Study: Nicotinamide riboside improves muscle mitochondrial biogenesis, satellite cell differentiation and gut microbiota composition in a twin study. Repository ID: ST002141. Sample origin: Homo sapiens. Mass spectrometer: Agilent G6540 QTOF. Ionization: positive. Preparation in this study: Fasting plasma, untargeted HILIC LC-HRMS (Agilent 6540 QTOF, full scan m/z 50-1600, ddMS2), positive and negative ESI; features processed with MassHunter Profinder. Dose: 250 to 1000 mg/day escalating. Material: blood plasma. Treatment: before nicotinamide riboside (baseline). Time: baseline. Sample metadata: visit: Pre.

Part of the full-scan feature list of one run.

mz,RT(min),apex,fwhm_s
604.385,0.42,6.1e4,2
1194.819,0.42,2.3e4,2
515.414,0.43,1.2e6,2
532.441,0.43,1.1e6,2
663.456,0.43,7.7e5,2
537.395,0.43,5.8e4,2
604.461,0.43,4.5e4,2
553.369,0.43,2.9e4,3
621.311,0.43,2.7e4,2
329.214,0.43,1.9e4,2
647.459,0.43,1.9e4,3
707.492,0.43,1.1e4,2
750.408,0.43,1.0e4,2
499.436,0.43,9.6e3,2
708.503,0.43,8.7e3,2
546.454,0.43,6.2e3,3
752.408,0.43,5.2e3,4
801.554,0.43,4.6e3,2
587.437,0.43,2.9e3,4
430.377,0.44,4.6e4,3
431.179,0.44,3.9e4,2
429.373,0.44,3.2e4,2
637.306,0.44,2.8e4,3
654.332,0.44,2.7e4,2
531.408,0.44,1.4e4,2
391.284,0.44,1.1e4,2
565.405,0.44,1.1e4,2
566.410,0.44,1.0e4,2
473.319,0.44,9.7e3,4
445.369,0.44,7.5e3,4
571.449,0.44,5.2e3,2
419.315,0.44,3.0e3,2
432.387,0.44,3.0e3,2
338.343,0.45,1.4e5,2
226.181,0.45,1.3e5,2
228.197,0.45,1.2e5,3
244.192,0.45,5.4e4,2
714.370,0.45,2.7e4,2
742.402,0.45,2.4e4,2
369.352,0.45,2.0e4,2
208.170,0.45,1.9e4,3
551.425,0.45,1.9e4,2
728.386,0.45,1.1e4,2
198.186,0.45,1.0e4,3
401.342,0.45,8.2e3,2
269.227,0.45,7.9e3,2
209.155,0.45,7.2e3,2
639.191,0.45,6.9e3,2
254.213,0.45,5.4e3,2
368.317,0.45,5.2e3,2
530.311,0.45,4.7e3,2
399.252,0.45,4.7e3,3
191.143,0.45,4.6e3,2
256.227,0.45,4.3e3,3
896.297,0.45,4.0e3,2
214.181,0.45,3.3e3,6
173.133,0.45,3.0e3,2
568.298,0.46,2.8e6,2
585.272,0.46,1.6e6,2
640.319,0.46,1.6e5,2
584.264,0.46,1.2e5,4
299.140,0.46,9.9e4,2
816.425,0.46,8.4e4,2
392.192,0.46,6.9e4,2
622.309,0.46,4.9e4,3
577.483,0.46,2.8e4,2
177.055,0.46,2.6e4,2
223.097,0.46,2.3e4,3
312.160,0.46,2.1e4,4
575.467,0.46,1.9e4,2
281.248,0.46,1.9e4,2
581.240,0.46,1.4e4,2
436.218,0.46,1.4e4,2
583.256,0.46,1.3e4,2
595.308,0.46,1.3e4,2
595.495,0.46,1.2e4,2
579.498,0.46,1.2e4,2
524.273,0.46,1.1e4,2
464.214,0.46,1.0e4,2
573.254,0.46,1.0e4,2
593.479,0.46,8.9e3,2
279.232,0.46,8.8e3,3
149.023,0.46,8.1e3,4
1223.454,0.46,7.7e3,2
573.453,0.46,7.6e3,2
551.271,0.46,6.5e3,2
888.446,0.46,6.3e3,2
336.325,0.46,6.3e3,3
430.244,0.46,6.2e3,3
694.329,0.46,5.7e3,2
712.340,0.46,5.6e3,2
475.298,0.46,5.1e3,4
285.125,0.46,4.5e3,2
619.495,0.46,4.2e3,2
623.227,0.46,3.8e3,3
607.254,0.46,3.6e3,3
617.476,0.46,3.3e3,2
474.272,0.46,3.2e3,2
414.320,0.46,3.0e3,2
870.434,0.46,2.9e3,2
589.446,0.46,2.9e3,4
342.193,0.46,2.8e3,3
347.173,0.46,2.7e3,2
286.144,0.47,1.3e5,2
320.171,0.47,1.0e5,2
424.363,0.47,1.0e4,2
468.389,0.47,9.6e3,3
521.420,0.47,9.2e3,2
556.296,0.47,7.4e3,2
158.154,0.47,7.2e3,11
380.337,0.47,6.4e3,4
295.227,0.47,6.3e3,2
496.276,0.47,5.9e3,2
99.044,0.47,5.8e3,2
326.305,0.47,5.4e3,2
284.127,0.47,5.3e3,3
300.289,0.47,4.9e3,2
297.242,0.47,4.4e3,4
303.145,0.47,4.4e3,3
519.407,0.47,3.8e3,2
523.434,0.47,3.5e3,3
540.301,0.47,3.5e3,2
541.294,0.47,3.4e3,2
313.238,0.47,3.3e3,2
277.216,0.47,2.4e3,4
415.212,0.48,3.9e4,2
432.239,0.48,1.9e4,2
183.078,0.48,1.2e4,2
324.202,0.48,1.0e4,2
315.134,0.48,1.0e4,3
512.415,0.48,7.6e3,3
351.264,0.48,6.3e3,2
698.360,0.48,5.7e3,3
672.379,0.48,5.4e3,2
556.442,0.48,5.1e3,4
315.195,0.48,4.7e3,2
628.352,0.48,4.4e3,2
302.140,0.48,3.9e3,2
417.227,0.48,3.3e3,3
331.131,0.48,2.6e3,4
387.193,0.49,6.7e4,2
207.159,0.49,3.4e4,2
431.315,0.49,1.9e4,2
200.165,0.49,1.3e4,2
109.101,0.49,8.2e3,2
224.185,0.49,6.2e3,2
131.106,0.49,4.6e3,2
127.111,0.49,4.6e3,2
804.458,0.49,4.6e3,2
512.271,0.49,3.4e3,6
600.467,0.49,2.8e3,5
182.058,0.50,2.1e4,2
165.031,0.50,1.4e4,2
338.181,0.50,1.0e4,2
406.207,0.50,5.6e3,3
752.374,0.50,2.8e3,5
514.286,0.51,9.3e4,2
655.316,0.51,1.4e4,2
470.261,0.51,4.3e3,2
197.164,0.51,3.6e3,2
266.160,0.52,4.0e4,2
249.134,0.52,3.6e4,2
547.221,0.52,6.2e3,3
136.112,0.52,5.1e3,13
536.270,0.52,3.8e3,2
251.186,0.52,3.6e3,2
301.119,0.53,5.0e3,4
183.149,0.53,4.9e3,2
452.214,0.53,4.8e3,2
666.336,0.53,3.1e3,4
237.135,0.53,2.6e3,2
284.331,0.53,2.4e3,2
240.145,0.54,7.0e3,2
396.224,0.54,5.5e3,2
318.134,0.54,4.0e3,2
111.117,0.54,3.0e3,3
898.462,0.54,2.5e3,4
796.398,0.54,2.5e3,4
195.088,0.55,1.8e5,2
363.216,0.55,1.2e4,2
211.144,0.55,1.2e4,3
289.118,0.55,8.1e3,2
168.103,0.55,3.1e3,4
926.459,0.55,2.4e3,4
198.053,0.56,5.7e4,2
181.026,0.56,3.7e4,2
591.317,0.56,2.5e4,3
197.129,0.56,1.3e4,2
225.064,0.56,1.0e4,2
370.207,0.56,6.9e3,2
169.134,0.56,3.6e3,2
593.333,0.57,6.0e4,2
271.205,0.58,6.4e3,2
442.161,0.58,6.2e3,2
114.091,0.59,1.8e6,2
227.176,0.59,1.8e5,2
79.054,0.59,4.6e3,2
69.070,0.59,3.8e3,2
478.196,0.59,2.4e3,2
583.255,0.60,3.8e4,2
